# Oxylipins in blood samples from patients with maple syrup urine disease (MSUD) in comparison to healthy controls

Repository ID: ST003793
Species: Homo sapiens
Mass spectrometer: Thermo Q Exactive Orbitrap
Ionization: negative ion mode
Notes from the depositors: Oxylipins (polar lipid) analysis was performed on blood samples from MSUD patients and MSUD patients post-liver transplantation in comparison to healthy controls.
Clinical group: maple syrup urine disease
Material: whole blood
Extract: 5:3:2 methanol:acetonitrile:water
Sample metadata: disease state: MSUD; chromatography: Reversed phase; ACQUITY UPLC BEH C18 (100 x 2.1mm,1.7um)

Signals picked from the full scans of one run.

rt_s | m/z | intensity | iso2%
42 | 152.883 | 7.4e5 | -
42 | 276.077 | 7.2e5 | -
42 | 370.778 | 6.9e5 | -
42 | 187.041 | 3.2e7 | 1
42 | 186.045 | 7.3e6 | -
42 | 267.073 | 3.9e6 | -
42 | 185.993 | 1.5e6 | -
42 | 197.939 | 1.4e6 | -
42 | 130.061 | 1.3e6 | -
42 | 328.059 | 1.2e6 | -
42 | 186.828 | 1.1e6 | -
42 | 181.965 | 1.0e6 | -
42 | 224.979 | 7.8e5 | -
42 | 219.978 | 7.4e5 | -
42 | 150.886 | 7.3e5 | -
42 | 170.854 | 6.6e5 | -
42 | 282.896 | 6.4e5 | -
42 | 174.087 | 6.2e5 | -
42 | 128.034 | 3.4e7 | -
42 | 135.030 | 3.2e7 | -
42 | 133.013 | 1.7e7 | -
42 | 145.061 | 9.4e6 | -
42 | 171.007 | 4.9e6 | 33
42 | 256.059 | 2.6e6 | 35
42 | 191.019 | 2.0e6 | -
42 | 168.857 | 1.8e6 | -
42 | 117.018 | 1.3e6 | -
42 | 119.034 | 1.3e6 | -
42 | 201.967 | 1.2e6 | -
42 | 168.017 | 1.2e6 | -
42 | 303.050 | 1.2e6 | -
42 | 279.039 | 9.2e5 | -
42 | 308.099 | 9.2e5 | -
42 | 378.099 | 8.6e5 | -
42 | 204.994 | 8.0e5 | -
42 | 245.114 | 7.9e5 | -
42 | 288.966 | 7.5e5 | -
42 | 302.899 | 7.4e5 | -
42 | 243.062 | 7.2e5 | -
42 | 320.062 | 6.9e5 | -
42 | 130.050 | 6.4e5 | -
42 | 318.873 | 6.3e5 | -
43 | 215.032 | 8.6e7 | 32
43 | 167.020 | 8.2e7 | 1
43 | 124.006 | 1.7e7 | 5
43 | 146.045 | 1.4e7 | -
43 | 147.029 | 5.8e6 | -
43 | 115.002 | 4.1e6 | -
43 | 202.997 | 2.6e6 | -
43 | 199.037 | 2.5e6 | -
43 | 183.015 | 2.1e6 | 20
43 | 131.045 | 1.8e6 | -
43 | 275.054 | 1.8e6 | -
43 | 129.018 | 1.7e6 | -
43 | 377.086 | 1.6e6 | -
43 | 443.124 | 1.1e6 | -
43 | 364.895 | 7.4e5 | -
43 | 231.032 | 7.2e5 | -
43 | 304.896 | 6.3e5 | -
43 | 201.034 | 7.0e5 | -
43 | 181.050 | 6.7e5 | -
43 | 103.039 | 2.6e6 | -
43 | 217.047 | 1.1e6 | -
44 | 306.077 | 2.5e7 | 5
44 | 132.029 | 1.1e7 | -
44 | 611.145 | 7.0e6 | 10
44 | 195.050 | 6.8e6 | -
44 | 115.039 | 4.2e6 | -
44 | 165.039 | 1.1e6 | -
44 | 277.033 | 1.0e6 | -
44 | 197.031 | 1.0e6 | -
44 | 149.044 | 6.2e5 | -
44 | 134.893 | 1.8e7 | -
44 | 136.890 | 5.4e6 | -
44 | 116.927 | 3.6e6 | -
44 | 135.893 | 2.0e6 | -
44 | 335.049 | 1.8e6 | -
44 | 191.055 | 1.3e6 | -
44 | 649.101 | 1.2e6 | -
44 | 132.899 | 8.3e5 | -
44 | 157.036 | 7.9e5 | -
44 | 137.891 | 7.0e5 | -
44 | 346.056 | 5.8e6 | -
44 | 420.973 | 1.3e6 | -
44 | 177.039 | 9.1e5 | -
45 | 150.888 | 2.3e6 | -
45 | 152.885 | 8.1e5 | -
45 | 120.895 | 7.4e5 | -
45 | 118.898 | 2.5e6 | -
45 | 172.898 | 8.4e5 | -
45 | 242.923 | 6.1e5 | -
46 | 347.040 | 3.7e7 | 2
46 | 168.990 | 5.0e6 | -
46 | 229.012 | 4.9e6 | -
46 | 259.022 | 3.6e6 | 12
46 | 132.945 | 1.7e6 | -
46 | 261.038 | 8.8e5 | -
46 | 232.902 | 7.1e5 | -
46 | 291.083 | 3.5e7 | 2
46 | 343.995 | 2.5e7 | 2
46 | 348.001 | 5.1e6 | -
46 | 342.000 | 1.6e6 | -
46 | 376.945 | 1.6e6 | -
46 | 290.088 | 1.2e6 | -
46 | 275.018 | 7.9e5 | -
47 | 445.018 | 1.3e6 | -
47 | 302.908 | 9.6e5 | -
47 | 338.989 | 2.4e7 | 3
47 | 197.807 | 6.7e6 | 48
47 | 195.810 | 5.1e6 | -
47 | 426.022 | 3.9e6 | -
47 | 565.048 | 1.3e6 | -
47 | 352.997 | 1.3e6 | 53
47 | 606.075 | 1.1e6 | -
47 | 201.801 | 6.5e5 | -
47 | 184.985 | 6.4e5 | -
47 | 360.971 | 6.5e5 | -
48 | 194.946 | 7.1e5 | -
48 | 264.952 | 1.7e7 | 2
48 | 308.978 | 7.6e5 | -
48 | 166.974 | 2.1e6 | -
48 | 369.007 | 1.1e6 | -
51 | 100.998 | 7.4e5 | -
52 | 338.067 | 2.6e6 | -
52 | 119.034 | 1.4e6 | -
52 | 304.061 | 8.3e5 | -
52 | 306.077 | 4.0e7 | 4
52 | 128.034 | 3.0e7 | -
52 | 611.145 | 2.1e7 | 9
52 | 135.030 | 1.1e7 | -
52 | 443.124 | 9.5e6 | 3
52 | 267.074 | 8.3e6 | -
52 | 378.098 | 7.4e6 | 5
52 | 180.066 | 3.9e6 | -
52 | 320.063 | 3.5e6 | 13
52 | 147.029 | 3.4e6 | -
52 | 117.018 | 2.9e6 | -
52 | 245.114 | 2.7e6 | 7
52 | 191.019 | 2.4e6 | -
52 | 290.088 | 2.1e6 | -
52 | 180.999 | 1.9e6 | -
52 | 390.134 | 1.8e6 | -
52 | 420.145 | 1.8e6 | -
52 | 373.209 | 1.7e6 | -
52 | 229.155 | 1.6e6 | -
52 | 187.108 | 1.6e6 | -
52 | 288.120 | 1.4e6 | -
52 | 303.050 | 1.4e6 | -
52 | 165.041 | 1.3e6 | -
52 | 302.052 | 1.3e6 | -
52 | 293.115 | 1.2e6 | -
52 | 219.077 | 1.2e6 | -
52 | 423.153 | 1.1e6 | -
52 | 217.119 | 1.1e6 | -
52 | 418.129 | 1.1e6 | -
52 | 272.089 | 1.1e6 | -
52 | 147.065 | 9.9e5 | -
52 | 715.801 | 9.9e5 | -
52 | 305.046 | 9.6e5 | -
52 | 231.044 | 8.9e5 | -
52 | 247.039 | 8.7e5 | -
52 | 279.099 | 8.7e5 | -
52 | 213.026 | 8.7e5 | -
52 | 129.018 | 8.6e5 | -
52 | 133.049 | 8.4e5 | -
52 | 362.103 | 8.2e5 | -
52 | 652.194 | 8.2e5 | -
52 | 340.117 | 8.0e5 | -
52 | 231.135 | 7.7e5 | -
52 | 261.055 | 7.6e5 | -
52 | 201.124 | 7.5e5 | -
52 | 318.077 | 7.1e5 | -
52 | 185.056 | 6.9e5 | -
52 | 492.166 | 6.9e5 | -
52 | 170.020 | 6.7e5 | -
52 | 186.045 | 6.5e5 | -
52 | 173.986 | 6.4e5 | -
52 | 244.130 | 6.3e5 | -
52 | 279.039 | 6.3e5 | -
52 | 251.104 | 6.2e5 | -
52 | 160.060 | 6.1e5 | -
53 | 130.086 | 1.4e7 | -
53 | 164.071 | 1.2e7 | -
53 | 291.084 | 9.8e6 | 2
53 | 103.039 | 8.5e6 | -
53 | 203.082 | 7.4e6 | -
53 | 187.041 | 2.5e6 | -
53 | 115.002 | 1.1e6 | -
53 | 649.101 | 9.7e5 | 15
53 | 633.128 | 8.0e5 | -
53 | 328.059 | 6.9e5 | -
53 | 201.037 | 6.9e5 | -
53 | 343.995 | 1.9e7 | 2
53 | 347.040 | 1.8e7 | -
53 | 179.057 | 6.5e6 | 2
53 | 259.130 | 3.7e6 | -
53 | 168.990 | 1.4e6 | -
53 | 132.029 | 1.3e6 | -
53 | 215.032 | 1.2e6 | -
53 | 146.045 | 1.1e6 | -
